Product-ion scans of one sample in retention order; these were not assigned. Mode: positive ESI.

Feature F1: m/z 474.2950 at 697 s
pic 457.327 intensité 100
pic 456.349 intensité 67
pic 387.243 intensité 62
pic 429.366 intensité 57
pic 439.359 intensité 25
pic 362.366 intensité 24
pic 414.330 intensité 21
pic 411.278 intensité 19
pic 416.259 intensité 17
pic 428.360 intensité 16
pic 335.382 intensité 14
pic 392.421 intensité 11
pic 438.287 intensité 10
pic 293.194 intensité 9
pic 249.093 intensité 9
pic 369.269 intensité 9
pic 336.257 intensité 8
pic 446.537 intensité 8
pic 351.322 intensité 8
pic 393.330 intensité 8
pic 458.364 intensité 7
pic 379.233 intensité 7
pic 338.233 intensité 7
pic 372.309 intensité 7
pic 413.213 intensité 7
pic 354.262 intensité 6
pic 281.164 intensité 6
pic 415.225 intensité 6
pic 226.165 intensité 5
pic 234.189 intensité 5
pic 442.279 intensité 5
pic 455.700 intensité 5
pic 396.251 intensité 5
pic 397.272 intensité 5
pic 225.131 intensité 5
pic 401.330 intensité 5

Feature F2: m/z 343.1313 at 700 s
pic 223.102 intensité 100
pic 105.053 intensité 45
pic 221.186 intensité 31
pic 325.249 intensité 14
pic 223.765 intensité 10
pic 209.142 intensité 8
pic 249.198 intensité 2
pic 297.232 intensité 2
pic 225.153 intensité 2
pic 207.155 intensité 1
pic 239.248 intensité 1
pic 265.231 intensité 1
pic 240.238 intensité 1

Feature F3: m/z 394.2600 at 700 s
pic 310.201 intensité 100
pic 394.258 intensité 89
pic 376.248 intensité 80
pic 309.198 intensité 47
pic 308.196 intensité 14
pic 353.253 intensité 3
pic 106.892 intensité 2
pic 181.053 intensité 2
pic 95.942 intensité 2
pic 138.070 intensité 2
pic 354.294 intensité 2
pic 202.057 intensité 2
pic 158.914 intensité 2
pic 182.841 intensité 2

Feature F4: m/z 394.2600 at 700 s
pic 376.317 intensité 100
pic 375.342 intensité 26
pic 310.243 intensité 11
pic 309.262 intensité 7
pic 374.332 intensité 5
pic 377.303 intensité 3
pic 308.269 intensité 2

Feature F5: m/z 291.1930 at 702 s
pic 273.186 intensité 100
pic 207.084 intensité 28
pic 274.152 intensité 18
pic 245.208 intensité 17
pic 249.159 intensité 15
pic 235.176 intensité 14
pic 190.120 intensité 14
pic 233.097 intensité 13
pic 149.003 intensité 11
pic 234.155 intensité 10
pic 272.139 intensité 10
pic 263.230 intensité 10
pic 255.206 intensité 9
pic 231.221 intensité 9
pic 169.150 intensité 8
pic 221.139 intensité 8
pic 123.108 intensité 7
pic 213.191 intensité 7
pic 217.243 intensité 7
pic 175.018 intensité 7
pic 171.168 intensité 6
pic 189.162 intensité 5
pic 219.219 intensité 5
pic 247.272 intensité 5
pic 206.147 intensité 5
pic 203.246 intensité 4
pic 151.091 intensité 4
pic 199.025 intensité 4
pic 259.248 intensité 4
pic 105.094 intensité 4
pic 215.045 intensité 4
pic 187.073 intensité 3
pic 191.093 intensité 3
pic 181.183 intensité 3
pic 276.211 intensité 3
pic 153.143 intensité 3

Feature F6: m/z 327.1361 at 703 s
pic 105.004 intensité 100
pic 205.076 intensité 47
pic 309.147 intensité 42
pic 207.087 intensité 10
pic 223.060 intensité 6
pic 249.178 intensité 2
pic 221.166 intensité 2
pic 310.003 intensité 2
pic 251.022 intensité 1
pic 253.209 intensité 1

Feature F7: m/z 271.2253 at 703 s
pic 243.172 intensité 100
pic 111.044 intensité 68
pic 167.107 intensité 46
pic 149.060 intensité 41
pic 95.085 intensité 37
pic 215.104 intensité 35
pic 229.157 intensité 34
pic 115.957 intensité 32
pic 135.079 intensité 30
pic 95.071 intensité 29
pic 253.101 intensité 29
pic 236.190 intensité 28
pic 258.773 intensité 27
pic 124.157 intensité 26

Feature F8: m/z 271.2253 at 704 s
pic 253.216 intensité 100
pic 235.270 intensité 16
pic 215.251 intensité 12
pic 243.254 intensité 10
pic 211.188 intensité 8
pic 225.251 intensité 7
pic 229.213 intensité 5
pic 254.199 intensité 5
pic 173.128 intensité 4
pic 193.171 intensité 3
pic 209.168 intensité 3
pic 197.117 intensité 3
pic 213.242 intensité 3
pic 145.150 intensité 3
pic 183.124 intensité 2
pic 251.265 intensité 2
pic 153.171 intensité 2
pic 226.252 intensité 2
pic 123.102 intensité 2
pic 185.166 intensité 2
pic 239.089 intensité 2
pic 169.172 intensité 2
pic 223.185 intensité 2
pic 256.092 intensité 1
pic 199.238 intensité 1
pic 201.213 intensité 1
pic 84.088 intensité 1
pic 255.195 intensité 1
pic 141.159 intensité 1
pic 227.206 intensité 1
pic 269.160 intensité 1

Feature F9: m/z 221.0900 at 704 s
pic 165.035 intensité 100
pic 193.097 intensité 70
pic 203.199 intensité 58
pic 143.026 intensité 35
pic 117.123 intensité 28
pic 151.083 intensité 13
pic 105.131 intensité 12
pic 179.121 intensité 11
pic 175.202 intensité 10
pic 119.092 intensité 7
pic 91.107 intensité 7
pic 129.039 intensité 6
pic 133.104 intensité 5
pic 137.060 intensité 5
pic 71.091 intensité 4
pic 135.112 intensité 4
pic 113.064 intensité 3
pic 153.113 intensité 3
pic 135.946 intensité 3
pic 179.827 intensité 2
pic 204.021 intensité 2
pic 128.055 intensité 2
pic 212.114 intensité 2
pic 202.225 intensité 2
pic 189.017 intensité 1
pic 147.173 intensité 1
pic 69.096 intensité 1
pic 127.002 intensité 1
pic 205.089 intensité 1
pic 111.069 intensité 1
pic 191.085 intensité 1

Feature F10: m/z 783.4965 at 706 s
pic 392.260 intensité 100
pic 765.565 intensité 94
pic 723.424 intensité 45
pic 627.727 intensité 33
pic 766.778 intensité 31
pic 374.280 intensité 30
pic 739.370 intensité 27
pic 605.606 intensité 27
pic 686.747 intensité 24
pic 724.406 intensité 23
pic 409.290 intensité 20
pic 695.610 intensité 17
pic 740.400 intensité 17
pic 725.442 intensité 16
pic 696.797 intensité 16
pic 635.486 intensité 16
pic 397.242 intensité 15
pic 393.360 intensité 15
pic 513.309 intensité 14
pic 501.329 intensité 14
pic 365.210 intensité 14
pic 709.446 intensité 14
pic 665.265 intensité 14
pic 751.699 intensité 14
pic 499.121 intensité 14
pic 411.165 intensité 14
pic 509.513 intensité 13
pic 391.274 intensité 12
pic 711.482 intensité 12
pic 629.729 intensité 12
pic 403.384 intensité 11
pic 557.013 intensité 11
pic 656.610 intensité 11
pic 277.110 intensité 11
pic 463.348 intensité 10
pic 684.510 intensité 10

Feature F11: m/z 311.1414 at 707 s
pic 205.084 intensité 100
pic 107.011 intensité 46
pic 293.169 intensité 37
pic 283.150 intensité 30
pic 233.070 intensité 9
pic 138.088 intensité 9
pic 105.006 intensité 8
pic 311.139 intensité 7
pic 207.098 intensité 6
pic 275.216 intensité 6
pic 265.232 intensité 4
pic 79.033 intensité 3
pic 153.031 intensité 3
pic 167.044 intensité 3
pic 193.141 intensité 2
pic 188.997 intensité 2
pic 169.169 intensité 2
pic 264.089 intensité 2
pic 143.119 intensité 2
pic 191.158 intensité 2
pic 294.095 intensité 2
pic 255.134 intensité 2
pic 197.186 intensité 2
pic 263.102 intensité 2
pic 279.155 intensité 1
pic 209.155 intensité 1
pic 251.154 intensité 1
pic 267.169 intensité 1
pic 149.128 intensité 1
pic 237.151 intensité 1
pic 232.134 intensité 1
pic 247.155 intensité 1
pic 206.184 intensité 1

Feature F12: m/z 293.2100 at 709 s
pic 293.207 intensité 100
pic 105.033 intensité 5
pic 91.054 intensité 3
pic 275.199 intensité 3
pic 149.059 intensité 3
pic 209.128 intensité 2
pic 123.080 intensité 2
pic 173.095 intensité 2
pic 156.053 intensité 2
pic 109.101 intensité 2
pic 117.069 intensité 2
pic 261.086 intensité 2
pic 275.143 intensité 1
pic 105.069 intensité 1
pic 274.215 intensité 1
pic 215.084 intensité 1
pic 123.116 intensité 1
pic 191.104 intensité 1
pic 121.100 intensité 1
pic 135.079 intensité 1
pic 137.096 intensité 1
pic 247.205 intensité 1
pic 107.085 intensité 1
pic 131.084 intensité 1
pic 95.085 intensité 1
pic 151.110 intensité 1
pic 149.095 intensité 1
pic 119.085 intensité 1
pic 135.116 intensité 1
pic 257.191 intensité 1
pic 171.116 intensité 1
pic 201.127 intensité 1
pic 111.080 intensité 1
pic 145.101 intensité 1
pic 189.088 intensité 1
pic 210.130 intensité 1

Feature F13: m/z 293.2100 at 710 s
pic 275.235 intensité 100
pic 293.214 intensité 69
pic 237.234 intensité 13
pic 247.189 intensité 12
pic 173.153 intensité 10
pic 257.254 intensité 9
pic 209.250 intensité 8
pic 261.166 intensité 7
pic 223.172 intensité 7
pic 189.217 intensité 7
pic 217.269 intensité 6
pic 215.126 intensité 6
pic 205.220 intensité 6
pic 265.263 intensité 6
pic 123.148 intensité 6
pic 149.152 intensité 5
pic 105.108 intensité 5
pic 171.099 intensité 5
pic 251.271 intensité 4
pic 235.227 intensité 4
pic 219.210 intensité 4
pic 167.188 intensité 4
pic 250.245 intensité 4
pic 147.130 intensité 4
pic 191.179 intensité 4
pic 276.111 intensité 3
pic 156.158 intensité 3
pic 131.081 intensité 3
pic 175.191 intensité 3
pic 177.168 intensité 3
pic 197.237 intensité 2
pic 252.176 intensité 2
pic 161.179 intensité 2
pic 238.271 intensité 2
pic 203.114 intensité 2
pic 140.124 intensité 2

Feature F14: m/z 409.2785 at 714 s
pic 105.032 intensité 100
pic 357.279 intensité 92
pic 109.100 intensité 67
pic 96.894 intensité 65
pic 180.232 intensité 59
pic 202.074 intensité 56
pic 309.198 intensité 55
pic 333.961 intensité 53
pic 269.977 intensité 52
pic 230.053 intensité 48

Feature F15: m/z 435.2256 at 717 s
pic 417.280 intensité 100
pic 376.280 intensité 56
pic 322.873 intensité 49
pic 399.300 intensité 26
pic 377.289 intensité 25
pic 351.299 intensité 22
pic 418.251 intensité 20
pic 320.936 intensité 18
pic 375.252 intensité 17
pic 185.132 intensité 16
pic 226.185 intensité 16
pic 211.105 intensité 12
pic 324.971 intensité 11
pic 359.337 intensité 11
pic 379.177 intensité 10
pic 350.347 intensité 10
pic 393.218 intensité 7
pic 362.377 intensité 7
pic 381.398 intensité 7
pic 361.231 intensité 6
pic 403.205 intensité 6
pic 209.016 intensité 6
pic 315.256 intensité 6
pic 334.821 intensité 6
pic 324.071 intensité 6
pic 389.223 intensité 5
pic 279.202 intensité 5
pic 390.314 intensité 5
pic 333.262 intensité 5
pic 297.169 intensité 5
pic 349.176 intensité 4
pic 291.125 intensité 4
pic 357.151 intensité 4
pic 391.063 intensité 4
pic 317.107 intensité 4
pic 407.387 intensité 4

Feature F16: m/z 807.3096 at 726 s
pic 789.580 intensité 100
pic 622.697 intensité 53
pic 415.289 intensité 37
pic 720.765 intensité 26
pic 621.628 intensité 23
pic 702.696 intensité 22
pic 749.491 intensité 20
pic 763.601 intensité 17
pic 719.556 intensité 17
pic 678.605 intensité 14
pic 703.566 intensité 13
pic 691.637 intensité 13
pic 677.459 intensité 13
pic 758.191 intensité 11
pic 491.149 intensité 11
pic 411.270 intensité 11
pic 620.756 intensité 11
pic 722.280 intensité 10
pic 741.732 intensité 10
pic 764.592 intensité 10
pic 747.618 intensité 10
pic 779.490 intensité 9
pic 579.732 intensité 9
pic 790.561 intensité 9
pic 701.422 intensité 9
pic 638.449 intensité 9
pic 465.373 intensité 9
pic 403.257 intensité 9
pic 704.433 intensité 8
pic 775.753 intensité 8
pic 762.054 intensité 8
pic 453.143 intensité 8
pic 657.218 intensité 8
pic 718.391 intensité 8
pic 627.217 intensité 8
pic 532.371 intensité 8

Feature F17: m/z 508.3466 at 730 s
pic 490.267 intensité 100
pic 491.301 intensité 67
pic 421.310 intensité 46
pic 319.225 intensité 24
pic 450.360 intensité 21
pic 448.274 intensité 21
pic 462.367 intensité 21
pic 463.365 intensité 14
pic 452.194 intensité 14
pic 472.418 intensité 13
pic 464.528 intensité 12
pic 445.359 intensité 8
pic 497.345 intensité 7
pic 449.454 intensité 7
pic 423.407 intensité 7
pic 207.113 intensité 7
pic 403.295 intensité 7
pic 395.359 intensité 7
pic 436.420 intensité 6
pic 500.068 intensité 6
pic 188.049 intensité 6
pic 239.240 intensité 6
pic 473.234 intensité 6
pic 396.327 intensité 6
pic 437.418 intensité 6
pic 287.198 intensité 5
pic 476.397 intensité 5
pic 433.334 intensité 5
pic 420.684 intensité 5
pic 367.271 intensité 5
pic 406.403 intensité 5
pic 434.459 intensité 5
pic 481.432 intensité 5
pic 257.159 intensité 5
pic 455.328 intensité 5
pic 254.192 intensité 5

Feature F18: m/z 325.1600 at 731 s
pic 205.079 intensité 100
pic 307.187 intensité 52
pic 221.097 intensité 22
pic 247.130 intensité 16
pic 105.002 intensité 12
pic 219.118 intensité 11
pic 205.779 intensité 7
pic 297.143 intensité 6
pic 193.137 intensité 6
pic 229.137 intensité 6
pic 167.098 intensité 4
pic 306.205 intensité 4
pic 296.149 intensité 3
pic 289.302 intensité 3
pic 308.207 intensité 3
pic 231.126 intensité 3
pic 246.123 intensité 3
pic 265.107 intensité 3
pic 267.236 intensité 3
pic 283.196 intensité 2
pic 251.102 intensité 2
pic 207.112 intensité 2
pic 279.109 intensité 2
pic 133.142 intensité 2
pic 120.981 intensité 2
pic 140.177 intensité 2
pic 215.153 intensité 2
pic 180.904 intensité 2
pic 293.247 intensité 2
pic 233.235 intensité 1
pic 195.217 intensité 1
pic 219.944 intensité 1
pic 91.070 intensité 1
pic 269.252 intensité 1

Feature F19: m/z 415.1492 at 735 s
pic 279.075 intensité 100
pic 155.990 intensité 17
pic 261.059 intensité 16
pic 397.206 intensité 14
pic 247.014 intensité 14
pic 359.082 intensité 10
pic 143.000 intensité 9
pic 293.093 intensité 8
pic 141.942 intensité 7
pic 295.097 intensité 5
pic 379.200 intensité 4
pic 355.215 intensité 3
pic 396.265 intensité 3
pic 383.191 intensité 3
pic 398.110 intensité 3
pic 119.106 intensité 3
pic 369.191 intensité 2
pic 371.238 intensité 2
pic 327.121 intensité 2
pic 280.006 intensité 2
pic 278.143 intensité 2
pic 370.164 intensité 2
pic 341.187 intensité 2
pic 305.222 intensité 1
pic 313.167 intensité 1
pic 277.111 intensité 1
pic 351.268 intensité 1

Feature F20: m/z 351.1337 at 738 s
pic 333.285 intensité 100
pic 305.238 intensité 15
pic 231.132 intensité 14
pic 247.159 intensité 13
pic 315.312 intensité 12
pic 334.242 intensité 10
pic 293.165 intensité 10
pic 332.393 intensité 9
pic 273.242 intensité 9
pic 138.119 intensité 8
pic 309.276 intensité 8
pic 185.176 intensité 8
pic 323.214 intensité 7
pic 105.064 intensité 7
pic 229.125 intensité 6
pic 259.222 intensité 6
pic 277.197 intensité 5
pic 291.192 intensité 5
pic 149.060 intensité 5
pic 223.204 intensité 4
pic 316.248 intensité 4
pic 193.166 intensité 4
pic 181.169 intensité 4
pic 187.146 intensité 4
pic 205.154 intensité 4
pic 319.332 intensité 4
pic 307.281 intensité 4
pic 207.142 intensité 3
pic 279.254 intensité 3
pic 123.070 intensité 3
pic 287.289 intensité 3
pic 195.139 intensité 3
pic 295.218 intensité 3
pic 255.097 intensité 3
pic 275.241 intensité 3
pic 147.063 intensité 2

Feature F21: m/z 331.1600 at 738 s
pic 210.098 intensité 100
pic 211.101 intensité 91
pic 209.095 intensité 37
pic 105.033 intensité 11
pic 175.014 intensité 10
pic 149.059 intensité 8
pic 117.069 intensité 7
pic 231.076 intensité 4
pic 313.177 intensité 4
pic 257.115 intensité 3
pic 275.066 intensité 3
pic 108.043 intensité 3
pic 91.054 intensité 3
pic 131.085 intensité 3
pic 118.072 intensité 2
pic 106.036 intensité 2
pic 314.217 intensité 2
pic 131.049 intensité 2
pic 106.888 intensité 2
pic 98.983 intensité 2
pic 91.071 intensité 2
pic 268.200 intensité 1
pic 312.865 intensité 1
pic 207.137 intensité 1
pic 132.088 intensité 1
pic 107.085 intensité 1
pic 167.084 intensité 1
pic 126.866 intensité 1
pic 296.199 intensité 1
pic 118.834 intensité 1
pic 256.020 intensité 1
pic 123.114 intensité 1

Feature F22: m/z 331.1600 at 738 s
pic 211.095 intensité 100
pic 210.073 intensité 100
pic 209.071 intensité 40
pic 313.191 intensité 11
pic 314.221 intensité 8
pic 312.319 intensité 1
pic 296.201 intensité 1
pic 271.168 intensité 1
pic 295.240 intensité 1
pic 275.098 intensité 1

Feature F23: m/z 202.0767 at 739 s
pic 184.207 intensité 100
pic 185.071 intensité 55
pic 142.140 intensité 46
pic 141.135 intensité 44
pic 159.132 intensité 14
pic 160.113 intensité 8
pic 142.990 intensité 7
pic 160.932 intensité 6
pic 158.151 intensité 5
pic 113.137 intensité 5
pic 173.197 intensité 4
pic 128.034 intensité 3
pic 165.957 intensité 3
pic 144.090 intensité 2
pic 112.085 intensité 1
pic 119.013 intensité 1

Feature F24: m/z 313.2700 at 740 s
pic 253.197 intensité 100
pic 271.218 intensité 93
pic 295.188 intensité 33
pic 193.132 intensité 14
pic 257.135 intensité 8
pic 235.179 intensité 6
pic 83.043 intensité 4
pic 277.251 intensité 4
pic 267.323 intensité 4
pic 217.155 intensité 4
pic 272.161 intensité 3
pic 285.163 intensité 3
pic 105.096 intensité 3
pic 207.174 intensité 2
pic 296.252 intensité 2
pic 191.161 intensité 2
pic 254.048 intensité 2
pic 175.093 intensité 2
pic 91.074 intensité 2
pic 239.209 intensité 2
pic 197.144 intensité 2
pic 225.180 intensité 1
pic 206.010 intensité 1
pic 183.170 intensité 1
pic 131.046 intensité 1
pic 209.121 intensité 1
pic 157.187 intensité 1

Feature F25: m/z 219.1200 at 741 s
pic 201.115 intensité 100
pic 163.095 intensité 56
pic 173.115 intensité 56
pic 145.048 intensité 52
pic 149.104 intensité 48
pic 177.116 intensité 26
pic 135.037 intensité 18
pic 191.151 intensité 16
pic 89.102 intensité 13
pic 159.081 intensité 12
pic 161.126 intensité 9
pic 141.143 intensité 8
pic 107.120 intensité 7
pic 175.101 intensité 6
pic 178.057 intensité 6
pic 137.119 intensité 5
pic 117.032 intensité 5
pic 123.134 intensité 4
pic 109.106 intensité 4
pic 201.983 intensité 4
pic 131.121 intensité 4
pic 147.127 intensité 3
pic 151.190 intensité 3
pic 200.130 intensité 3
pic 101.009 intensité 2
pic 121.113 intensité 2
pic 173.941 intensité 2
pic 132.871 intensité 2
pic 119.107 intensité 2
pic 95.076 intensité 1
pic 160.207 intensité 1
pic 216.056 intensité 1

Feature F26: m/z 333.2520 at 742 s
pic 333.254 intensité 100
pic 315.189 intensité 55
pic 211.105 intensité 13
pic 287.226 intensité 9
pic 316.249 intensité 8
pic 212.130 intensité 7
pic 213.084 intensité 7
pic 255.200 intensité 5
pic 259.163 intensité 4
pic 250.154 intensité 4
pic 297.164 intensité 4
pic 149.130 intensité 4
pic 277.123 intensité 3
pic 275.308 intensité 3
pic 193.181 intensité 3
pic 233.101 intensité 3
pic 273.214 intensité 3
pic 291.261 intensité 3
pic 195.209 intensité 2
pic 210.163 intensité 2
pic 217.143 intensité 2
pic 305.157 intensité 2
pic 191.118 intensité 2
pic 231.178 intensité 2
pic 247.135 intensité 2
pic 237.158 intensité 2
pic 219.060 intensité 2
pic 189.113 intensité 2
pic 205.140 intensité 2
pic 163.134 intensité 2
pic 209.256 intensité 2
pic 257.212 intensité 1
pic 123.063 intensité 1
pic 261.162 intensité 1
pic 207.090 intensité 1
pic 151.161 intensité 1

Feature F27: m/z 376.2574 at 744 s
pic 358.262 intensité 100
pic 293.240 intensité 49
pic 359.224 intensité 34
pic 302.312 intensité 24
pic 331.226 intensité 21
pic 209.210 intensité 20
pic 306.318 intensité 17
pic 341.142 intensité 17
pic 292.174 intensité 13
pic 320.305 intensité 8
pic 330.257 intensité 8
pic 318.352 intensité 7
pic 275.263 intensité 7
pic 256.189 intensité 6
pic 97.125 intensité 5
pic 313.140 intensité 5
pic 344.231 intensité 5
pic 323.276 intensité 5
pic 254.246 intensité 5
pic 316.217 intensité 4
pic 291.260 intensité 4
pic 313.908 intensité 4

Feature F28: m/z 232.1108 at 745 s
pic 215.224 intensité 100
pic 214.175 intensité 93
pic 135.132 intensité 91
pic 172.067 intensité 69
pic 149.173 intensité 67
pic 190.116 intensité 58
pic 213.272 intensité 58
pic 162.201 intensité 55
pic 110.132 intensité 53
pic 203.189 intensité 51
pic 135.963 intensité 51
pic 198.171 intensité 50
pic 157.101 intensité 39
pic 174.199 intensité 32
pic 229.116 intensité 32
pic 176.204 intensité 27
pic 226.017 intensité 22
pic 204.172 intensité 20
pic 189.090 intensité 20
pic 154.072 intensité 19
pic 150.140 intensité 19
pic 163.151 intensité 17
pic 223.199 intensité 17
pic 116.133 intensité 17
pic 201.174 intensité 17
pic 122.159 intensité 16
pic 145.031 intensité 15
pic 202.165 intensité 12
pic 153.163 intensité 12
pic 208.064 intensité 12
pic 169.008 intensité 11
pic 106.079 intensité 10
pic 115.067 intensité 7

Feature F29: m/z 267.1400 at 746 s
pic 267.137 intensité 100
pic 211.074 intensité 33
pic 147.080 intensité 9
pic 209.095 intensité 5
pic 105.033 intensité 4
pic 220.111 intensité 2
pic 249.127 intensité 2
pic 117.069 intensité 2
pic 221.115 intensité 2
pic 106.036 intensité 1
pic 235.130 intensité 1
pic 249.220 intensité 1
pic 249.183 intensité 1
pic 129.069 intensité 1
pic 183.079 intensité 1
pic 163.074 intensité 1
pic 147.043 intensité 1
pic 123.116 intensité 1
pic 109.101 intensité 1
pic 231.115 intensité 1
pic 169.086 intensité 1

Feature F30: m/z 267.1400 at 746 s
pic 211.020 intensité 100
pic 249.170 intensité 80
pic 147.058 intensité 42
pic 209.074 intensité 24
pic 231.188 intensité 18
pic 163.002 intensité 7
pic 161.150 intensité 6
pic 221.182 intensité 5
pic 225.226 intensité 5
pic 235.174 intensité 5
pic 189.061 intensité 4
pic 207.126 intensité 4
pic 169.103 intensité 4
pic 105.092 intensité 4
pic 123.108 intensité 3
pic 121.051 intensité 3
pic 149.038 intensité 3
pic 211.810 intensité 3
pic 223.153 intensité 3
pic 165.122 intensité 3
pic 135.128 intensité 2
pic 171.138 intensité 2
pic 220.222 intensité 2
pic 107.112 intensité 2
pic 239.184 intensité 2
pic 250.077 intensité 2
pic 183.141 intensité 2
pic 106.040 intensité 2
pic 234.214 intensité 2
pic 179.180 intensité 2
pic 143.163 intensité 2
pic 139.117 intensité 2
pic 191.166 intensité 2
pic 185.186 intensité 2
pic 193.159 intensité 2
pic 129.063 intensité 1

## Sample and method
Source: Homo sapiens
Instrument: LTQ Orbitrap Velos
Extract: MPLEx chloroform/methanol, lipid phase
Time: 48 h
Method: lipidomics, positive mode, LC-MS/MS, LTQ Orbitrap Velos
Treatment: icMERS-CoV infection
Material: primary human airway epithelial cells
Title: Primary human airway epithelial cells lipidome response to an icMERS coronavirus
